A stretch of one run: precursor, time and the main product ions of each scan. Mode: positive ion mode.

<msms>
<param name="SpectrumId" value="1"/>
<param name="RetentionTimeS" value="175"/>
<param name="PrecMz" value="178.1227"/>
<Mz>178.1230 116.9984 131.0040 119.0481 137.0100 131.0883 160.9654 101.0009 136.9631 155.9786 150.0116 167.0239</Mz>
<int>1.000 0.168 0.168 0.139 0.122 0.101 0.097 0.092 0.092 0.092 0.071 0.050</int>
</msms>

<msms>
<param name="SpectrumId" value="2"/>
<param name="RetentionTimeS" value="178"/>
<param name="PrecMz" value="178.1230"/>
<Mz>178.1207 101.0056 95.0880 167.0291 168.0069 125.0235 140.9962 119.0455</Mz>
<int>1.000 0.203 0.105 0.098 0.082 0.069 0.056 0.042</int>
</msms>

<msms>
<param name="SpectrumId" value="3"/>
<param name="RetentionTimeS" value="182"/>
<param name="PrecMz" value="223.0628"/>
<Mz>223.0646 157.0727 209.0110 182.9865 131.0296 209.0363 199.9575 176.0737 205.1882 207.0367 195.0025 162.0098 84.9597 149.0153</Mz>
<int>1.000 0.167 0.139 0.097 0.091 0.085 0.079 0.076 0.070 0.070 0.067 0.064 0.061 0.061</int>
</msms>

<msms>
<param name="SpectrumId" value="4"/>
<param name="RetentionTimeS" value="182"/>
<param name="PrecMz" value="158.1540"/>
<Mz>158.1518 102.0894 79.0208 117.9611 128.9398</Mz>
<int>1.000 0.299 0.149 0.088 0.061</int>
</msms>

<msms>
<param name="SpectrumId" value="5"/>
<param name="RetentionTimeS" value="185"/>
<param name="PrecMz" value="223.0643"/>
<Mz>223.0643 173.0441 159.9775 176.1375 199.1418 208.0343 177.0881 198.9914</Mz>
<int>1.000 0.410 0.290 0.270 0.250 0.250 0.210 0.170</int>
</msms>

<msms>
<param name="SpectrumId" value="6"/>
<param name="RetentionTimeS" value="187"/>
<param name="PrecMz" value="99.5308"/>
<Mz>87.0036 96.0097 88.0233 79.0681 90.0091 90.9436</Mz>
<int>1.000 0.843 0.723 0.518 0.301 0.277</int>
</msms>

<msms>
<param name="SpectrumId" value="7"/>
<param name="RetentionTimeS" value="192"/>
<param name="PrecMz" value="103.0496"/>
<Mz>88.0227 97.0273 79.0174 103.0508</Mz>
<int>1.000 0.621 0.318 0.022</int>
</msms>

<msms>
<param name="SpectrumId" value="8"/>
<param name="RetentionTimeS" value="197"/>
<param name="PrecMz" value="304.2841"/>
<Mz>304.2813 122.0817 302.2645 256.2610 130.9194 95.0503 222.8970 225.8511 122.0599 209.0203 200.8562 226.9341 273.8984 101.0437</Mz>
<int>1.000 0.244 0.230 0.217 0.189 0.161 0.147 0.147 0.143 0.124 0.115 0.115 0.115 0.111</int>
</msms>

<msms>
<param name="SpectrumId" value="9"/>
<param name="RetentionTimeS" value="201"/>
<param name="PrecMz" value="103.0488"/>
<Mz>88.0241 79.0166 97.0286 91.0285 100.0283</Mz>
<int>1.000 0.342 0.338 0.146 0.102</int>
</msms>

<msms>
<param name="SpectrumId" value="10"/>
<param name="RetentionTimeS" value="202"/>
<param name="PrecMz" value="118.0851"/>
<Mz>118.0863 91.0531 107.0100</Mz>
<int>1.000 0.097 0.097</int>
</msms>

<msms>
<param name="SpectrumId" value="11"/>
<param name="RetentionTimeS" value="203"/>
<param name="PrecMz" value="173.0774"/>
<Mz>173.0799 150.0127 149.9391 132.0052 143.9972 150.0667 136.0056 167.9482 131.8960 169.9872</Mz>
<int>1.000 0.327 0.186 0.060 0.060 0.060 0.058 0.055 0.044 0.042</int>
</msms>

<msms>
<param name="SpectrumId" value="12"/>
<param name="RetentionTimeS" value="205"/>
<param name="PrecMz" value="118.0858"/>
<Mz>118.0852 89.8938</Mz>
<int>1.000 0.067</int>
</msms>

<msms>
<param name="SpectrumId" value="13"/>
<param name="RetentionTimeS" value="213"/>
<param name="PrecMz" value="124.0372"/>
<Mz>124.0390 100.9917 107.0581 118.9152 77.0368</Mz>
<int>1.000 0.238 0.192 0.185 0.177</int>
</msms>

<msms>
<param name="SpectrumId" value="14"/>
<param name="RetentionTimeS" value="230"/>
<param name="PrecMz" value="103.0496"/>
<Mz>88.0220 97.0268 79.0165 103.0523 99.0207 84.9568</Mz>
<int>1.000 0.808 0.453 0.091 0.055 0.030</int>
</msms>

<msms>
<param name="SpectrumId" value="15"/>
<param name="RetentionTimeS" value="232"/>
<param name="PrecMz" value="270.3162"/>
<Mz>270.3141 158.1884 130.9999 255.9577 190.0470 205.0389 101.0020 239.9984 138.0689 145.0098 149.0048 195.0416 202.9986 248.0502</Mz>
<int>1.000 0.097 0.072 0.054 0.051 0.046 0.043 0.043 0.041 0.040 0.038 0.038 0.034 0.034</int>
</msms>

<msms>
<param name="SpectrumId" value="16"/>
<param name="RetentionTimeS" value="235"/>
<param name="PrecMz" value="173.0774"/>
<Mz>173.0774 131.9275 150.0123 132.0055 149.8991 159.9985 128.1066 149.9384 127.0899</Mz>
<int>1.000 0.240 0.172 0.135 0.120 0.097 0.086 0.082 0.052</int>
</msms>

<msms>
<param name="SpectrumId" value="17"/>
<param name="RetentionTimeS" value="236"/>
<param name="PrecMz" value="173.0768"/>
<Mz>173.0779 150.0125 149.9389 132.0025 167.9692 156.9863 167.9357 162.0016 149.9202 154.9417 154.9633</Mz>
<int>1.000 0.156 0.119 0.076 0.053 0.048 0.044 0.038 0.035 0.035 0.026</int>
</msms>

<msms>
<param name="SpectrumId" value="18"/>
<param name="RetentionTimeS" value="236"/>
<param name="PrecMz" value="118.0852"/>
<Mz>118.0846 116.0050 87.7307 100.5263 102.5095 105.5177</Mz>
<int>1.000 0.154 0.096 0.093 0.072 0.067</int>
</msms>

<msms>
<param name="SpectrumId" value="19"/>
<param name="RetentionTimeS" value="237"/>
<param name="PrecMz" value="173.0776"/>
<Mz>173.0773 150.0130 149.9382 132.0017 131.9310 130.0623 118.0364 133.9338 150.0896 125.9412 149.0109 167.9529</Mz>
<int>1.000 0.171 0.128 0.066 0.054 0.038 0.036 0.030 0.027 0.026 0.026 0.026</int>
</msms>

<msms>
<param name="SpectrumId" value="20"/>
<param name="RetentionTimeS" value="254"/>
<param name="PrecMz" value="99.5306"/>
<Mz>87.0056 97.0143 96.0117</Mz>
<int>1.000 0.604 0.349</int>
</msms>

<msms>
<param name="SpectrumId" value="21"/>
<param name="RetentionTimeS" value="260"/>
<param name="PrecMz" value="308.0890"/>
<Mz>285.0713 308.0913 303.0832 286.0774 304.0917 267.0597 234.8733 274.0875 195.9472 193.0470 172.0980 145.0269 183.1713 228.9147</Mz>
<int>1.000 0.457 0.388 0.260 0.178 0.141 0.138 0.138 0.115 0.112 0.109 0.105 0.105 0.095</int>
</msms>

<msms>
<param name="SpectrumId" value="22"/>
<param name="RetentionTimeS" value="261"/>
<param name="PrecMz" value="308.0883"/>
<Mz>285.0729 303.0819 286.0786 205.1300 80.9495 114.0540 285.0113 140.0688 178.9888 206.9303 75.0254 274.9930 304.0912 123.0435</Mz>
<int>1.000 0.957 0.162 0.145 0.128 0.111 0.107 0.103 0.094 0.090 0.077 0.077 0.073 0.068</int>
</msms>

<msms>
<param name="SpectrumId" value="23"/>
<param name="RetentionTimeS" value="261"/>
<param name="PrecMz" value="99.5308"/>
<Mz>87.0032 95.0041</Mz>
<int>1.000 0.181</int>
</msms>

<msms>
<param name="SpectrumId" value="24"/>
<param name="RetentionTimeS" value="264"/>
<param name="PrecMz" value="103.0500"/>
<Mz>88.0218 97.0281 79.0173 100.0329 89.0222 84.0147 90.9520</Mz>
<int>1.000 0.729 0.295 0.131 0.079 0.076 0.064</int>
</msms>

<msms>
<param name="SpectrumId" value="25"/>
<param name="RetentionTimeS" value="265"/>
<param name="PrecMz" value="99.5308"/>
<Mz>87.0028 96.0103 86.0041 78.9965</Mz>
<int>1.000 0.677 0.400 0.338</int>
</msms>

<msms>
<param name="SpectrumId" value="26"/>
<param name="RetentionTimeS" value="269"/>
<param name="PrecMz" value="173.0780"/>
<Mz>173.0772 131.9336 149.9440 150.0161 131.0012 131.0287 122.0070 130.9661 140.0472</Mz>
<int>1.000 0.121 0.113 0.090 0.047 0.047 0.041 0.037 0.031</int>
</msms>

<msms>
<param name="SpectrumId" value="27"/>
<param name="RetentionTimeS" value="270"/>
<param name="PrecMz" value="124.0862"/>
<Mz>124.0863 107.0646 88.0232 98.0132 84.9563 82.0620</Mz>
<int>1.000 0.170 0.146 0.136 0.107 0.053</int>
</msms>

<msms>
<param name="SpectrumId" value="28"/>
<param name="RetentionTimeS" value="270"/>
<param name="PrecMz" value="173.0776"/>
<Mz>173.0777 149.9383 132.0012 150.0141 131.9231 167.9485 114.0408 131.0674 158.0708 170.0680 154.9581</Mz>
<int>1.000 0.163 0.138 0.096 0.085 0.074 0.067 0.062 0.056 0.054 0.038</int>
</msms>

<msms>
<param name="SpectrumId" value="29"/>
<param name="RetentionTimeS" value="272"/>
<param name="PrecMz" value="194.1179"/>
<Mz>194.1154 133.0851 172.9812 180.0639 170.9319 175.0486 135.0420 164.9826 170.9785 134.0894 152.9447</Mz>
<int>1.000 0.239 0.112 0.109 0.097 0.083 0.080 0.065 0.065 0.047 0.047</int>
</msms>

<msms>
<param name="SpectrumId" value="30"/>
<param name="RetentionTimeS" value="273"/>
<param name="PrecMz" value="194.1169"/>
<Mz>194.1152 149.0111 130.9978 135.0441 89.0583 133.0829 135.0923 164.9757 137.0595 175.0359 133.1003 176.0406 167.9503 190.9859</Mz>
<int>1.000 0.424 0.229 0.190 0.185 0.176 0.171 0.171 0.151 0.151 0.132 0.132 0.093 0.078</int>
</msms>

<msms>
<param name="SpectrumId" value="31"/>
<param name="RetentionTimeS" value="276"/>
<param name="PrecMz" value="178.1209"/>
<Mz>178.1209 149.0123 172.9485 119.0320 167.9790 132.0028 122.0444 153.9572 174.9796</Mz>
<int>1.000 0.156 0.125 0.083 0.066 0.059 0.056 0.052 0.052</int>
</msms>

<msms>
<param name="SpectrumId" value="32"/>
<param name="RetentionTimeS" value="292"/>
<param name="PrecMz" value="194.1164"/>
<Mz>194.1147 89.0619 188.9639 84.9588 133.0840 157.0097 190.9585 121.0618 154.9378 154.9642 107.9625 176.0784</Mz>
<int>1.000 0.185 0.138 0.125 0.101 0.094 0.084 0.081 0.074 0.074 0.054 0.054</int>
</msms>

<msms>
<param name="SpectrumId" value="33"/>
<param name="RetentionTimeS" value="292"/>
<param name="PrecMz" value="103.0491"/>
<Mz>88.0233 97.0267 79.0175 90.9980 84.1105 87.9457 88.0639 103.0473 100.0338</Mz>
<int>1.000 0.594 0.546 0.081 0.076 0.069 0.062 0.045 0.036</int>
</msms>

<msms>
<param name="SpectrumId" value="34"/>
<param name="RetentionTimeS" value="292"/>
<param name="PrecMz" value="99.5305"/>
<Mz>87.0025 96.0073 88.0209</Mz>
<int>1.000 0.813 0.344</int>
</msms>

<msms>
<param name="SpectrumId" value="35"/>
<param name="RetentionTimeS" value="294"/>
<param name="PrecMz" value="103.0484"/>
<Mz>88.0222 97.0280 79.0178 100.0344 88.0452</Mz>
<int>1.000 0.674 0.411 0.054 0.038</int>
</msms>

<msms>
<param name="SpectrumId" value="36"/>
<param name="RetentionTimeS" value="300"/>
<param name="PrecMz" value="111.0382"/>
<Mz>96.0084 87.0034 99.0133 97.0076 77.9991 99.9460 100.0130</Mz>
<int>1.000 0.492 0.339 0.188 0.093 0.070 0.054</int>
</msms>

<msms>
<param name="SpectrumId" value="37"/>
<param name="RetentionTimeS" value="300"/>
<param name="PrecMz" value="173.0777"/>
<Mz>173.0774 150.0115 132.0043 149.9368 130.0565 140.0341 149.9153 162.0086 88.0101 134.0144 131.9200</Mz>
<int>1.000 0.185 0.167 0.099 0.096 0.090 0.078 0.078 0.075 0.069 0.063</int>
</msms>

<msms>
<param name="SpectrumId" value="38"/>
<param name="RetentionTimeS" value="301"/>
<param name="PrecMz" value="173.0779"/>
<Mz>173.0766 149.9416 130.0624 154.9626 122.0154 162.9765 131.9284 151.0190 121.0074 132.0027 150.0155 149.9221</Mz>
<int>1.000 0.191 0.162 0.118 0.092 0.073 0.067 0.067 0.061 0.061 0.061 0.041</int>
</msms>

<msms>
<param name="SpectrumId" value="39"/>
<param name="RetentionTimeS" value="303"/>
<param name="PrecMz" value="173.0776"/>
<Mz>173.0789 131.9308 150.0120 132.0020 140.0314 156.9972 154.9495 167.9512 150.0884 131.0258</Mz>
<int>1.000 0.159 0.145 0.138 0.100 0.082 0.075 0.061 0.058 0.056</int>
</msms>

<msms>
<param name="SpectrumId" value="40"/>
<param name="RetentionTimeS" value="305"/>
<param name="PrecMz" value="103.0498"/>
<Mz>88.0227 79.0183 97.0272 100.0330 82.0210 88.0703 103.0498</Mz>
<int>1.000 0.449 0.208 0.133 0.050 0.050 0.044</int>
</msms>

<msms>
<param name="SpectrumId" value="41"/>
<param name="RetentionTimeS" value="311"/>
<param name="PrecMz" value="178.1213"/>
<Mz>178.1203 119.0486 150.9484 79.0123 134.9628 160.9582 97.9883 114.9719 119.0304 159.0045 162.0957 131.0004 135.9558 149.0097</Mz>
<int>1.000 0.209 0.079 0.063 0.063 0.060 0.058 0.046 0.042 0.042 0.039 0.037 0.037 0.037</int>
</msms>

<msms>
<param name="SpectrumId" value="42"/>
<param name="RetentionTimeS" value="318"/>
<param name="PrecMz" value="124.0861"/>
<Mz>124.0862 104.0308</Mz>
<int>1.000 0.079</int>
</msms>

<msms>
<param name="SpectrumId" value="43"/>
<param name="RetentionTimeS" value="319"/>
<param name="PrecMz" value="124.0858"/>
<Mz>124.0845 116.9649 100.0331 117.9575 79.0475</Mz>
<int>1.000 0.113 0.106 0.099 0.047</int>
</msms>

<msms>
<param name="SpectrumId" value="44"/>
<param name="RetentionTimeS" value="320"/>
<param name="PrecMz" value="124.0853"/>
<Mz>124.0870 82.0274 81.0133 113.9657 83.0583</Mz>
<int>1.000 0.107 0.093 0.091 0.071</int>
</msms>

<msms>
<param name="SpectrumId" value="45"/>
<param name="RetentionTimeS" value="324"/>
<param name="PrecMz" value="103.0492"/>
<Mz>88.0233 97.0279 79.0175 94.9198 87.9526 100.0327 103.0514 93.0207 87.9792 98.0263 91.0292 88.0824</Mz>
<int>1.000 0.522 0.336 0.071 0.067 0.065 0.065 0.059 0.052 0.048 0.046 0.043</int>
</msms>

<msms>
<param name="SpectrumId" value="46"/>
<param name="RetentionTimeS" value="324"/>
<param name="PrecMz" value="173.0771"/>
<Mz>173.0771 131.9264 156.1046 150.0141 133.9260 132.9309 82.0269 129.9302 137.9136</Mz>
<int>1.000 0.132 0.116 0.099 0.085 0.083 0.080 0.063 0.058</int>
</msms>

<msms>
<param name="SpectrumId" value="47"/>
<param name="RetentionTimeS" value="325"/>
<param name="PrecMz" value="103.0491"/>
<Mz>88.0232 79.0170 97.0267 103.0515 87.9974 79.0412 79.0002 87.9588 98.0253 99.0228 84.9586 87.9087 97.0757 100.0958</Mz>
<int>1.000 0.193 0.188 0.066 0.048 0.045 0.041 0.041 0.040 0.039 0.037 0.032 0.029 0.025</int>
</msms>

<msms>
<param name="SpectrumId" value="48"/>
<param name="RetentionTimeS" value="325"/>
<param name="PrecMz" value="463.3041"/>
<Mz>463.3000 130.9996 240.9758 368.8971 398.2422 186.0862 278.9476 132.9863 232.8934 84.0460 314.0901 341.2525 308.9077 199.0983</Mz>
<int>1.000 0.150 0.125 0.116 0.107 0.098 0.089 0.086 0.086 0.080 0.076 0.076 0.067 0.064</int>
</msms>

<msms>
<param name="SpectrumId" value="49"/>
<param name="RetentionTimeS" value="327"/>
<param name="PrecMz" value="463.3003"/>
<Mz>463.3019 235.9051 135.0796 328.9637 440.8022 164.9199 386.1538 397.8511 424.2770 162.9575 230.8840 293.1227 406.9762 319.0532</Mz>
<int>1.000 0.119 0.106 0.106 0.106 0.103 0.093 0.089 0.086 0.083 0.079 0.079 0.079 0.076</int>
</msms>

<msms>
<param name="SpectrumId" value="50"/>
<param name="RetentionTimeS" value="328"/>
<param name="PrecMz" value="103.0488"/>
<Mz>97.0275 88.0239 79.0178 91.0257 100.0356 84.9587 103.0502</Mz>
<int>1.000 0.725 0.363 0.099 0.080 0.074 0.058</int>
</msms>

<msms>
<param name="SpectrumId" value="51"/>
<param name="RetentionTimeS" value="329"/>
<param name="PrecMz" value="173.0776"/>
<Mz>173.0786 131.9304 155.9744 91.0580 125.9614 148.0182 149.9424 132.0012 150.0156</Mz>
<int>1.000 0.253 0.134 0.126 0.107 0.096 0.096 0.084 0.073</int>
</msms>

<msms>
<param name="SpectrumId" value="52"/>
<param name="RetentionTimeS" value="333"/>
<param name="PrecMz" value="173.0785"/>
<Mz>173.0771 149.9373 118.0709 150.0145 130.0623 141.0226 149.0109 155.0588</Mz>
<int>1.000 0.142 0.139 0.113 0.106 0.106 0.076 0.076</int>
</msms>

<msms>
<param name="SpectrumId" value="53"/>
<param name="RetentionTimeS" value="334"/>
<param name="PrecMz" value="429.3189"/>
<Mz>429.3195 229.0750 326.9379 369.8925 219.9825 350.1859 220.9382 156.9967 324.3191 363.0587 427.2325 371.1533 325.3306 232.9257</Mz>
<int>1.000 0.089 0.073 0.071 0.067 0.063 0.055 0.053 0.053 0.051 0.049 0.047 0.043 0.041</int>
</msms>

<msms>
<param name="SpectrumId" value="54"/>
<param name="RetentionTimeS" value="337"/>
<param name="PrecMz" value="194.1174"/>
<Mz>194.1151 89.0613 135.0429 152.9480 159.0108 176.9743 137.9223 179.9967 168.9979</Mz>
<int>1.000 0.184 0.123 0.075 0.068 0.061 0.058 0.058 0.048</int>
</msms>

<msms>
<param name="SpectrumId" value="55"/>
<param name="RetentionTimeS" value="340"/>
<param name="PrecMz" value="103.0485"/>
<Mz>88.0234 97.0286 103.0502 79.0173 100.0315 87.9945 97.0031 85.0294</Mz>
<int>1.000 0.541 0.188 0.159 0.043 0.041 0.036 0.030</int>
</msms>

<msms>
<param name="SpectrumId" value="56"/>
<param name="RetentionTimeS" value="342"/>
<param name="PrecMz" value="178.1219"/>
<Mz>178.1202 101.0974 94.0632 131.0037 119.0456 158.9981</Mz>
<int>1.000 0.117 0.111 0.067 0.047 0.047</int>
</msms>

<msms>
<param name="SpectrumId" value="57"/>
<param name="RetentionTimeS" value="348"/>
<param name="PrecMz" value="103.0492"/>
<Mz>88.0223 79.0172 97.0273 100.0300 88.1066 101.0708 91.0239 84.0440 87.9536</Mz>
<int>1.000 0.267 0.232 0.062 0.040 0.036 0.028 0.027 0.023</int>
</msms>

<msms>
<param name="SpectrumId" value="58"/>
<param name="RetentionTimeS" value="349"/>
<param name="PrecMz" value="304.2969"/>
<Mz>244.9273 291.6792 204.8584 149.1270 183.0332 97.9992 246.9878 286.8258 177.0137 209.0774 275.0706 261.1783 301.0235</Mz>
<int>1.000 0.660 0.620 0.520 0.480 0.460 0.440 0.420 0.380 0.380 0.380 0.340 0.340</int>
</msms>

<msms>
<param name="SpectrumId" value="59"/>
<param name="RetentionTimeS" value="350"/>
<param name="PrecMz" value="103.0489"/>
<Mz>88.0223 79.0164 97.0277 100.0287 87.9853 103.0500</Mz>
<int>1.000 0.424 0.406 0.052 0.041 0.034</int>
</msms>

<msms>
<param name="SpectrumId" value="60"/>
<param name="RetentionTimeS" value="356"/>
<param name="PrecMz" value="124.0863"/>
<Mz>124.0852 87.9989 122.0809</Mz>
<int>1.000 0.152 0.125</int>
</msms>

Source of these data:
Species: Mus musculus
MS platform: Bruker impact HD (Q-TOF)
Preparation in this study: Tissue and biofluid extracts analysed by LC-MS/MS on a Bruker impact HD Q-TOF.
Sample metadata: time: embryonic day 17.5
Project: Maternal and fetal metabolites during MIA (mouse) E17.5
Accession: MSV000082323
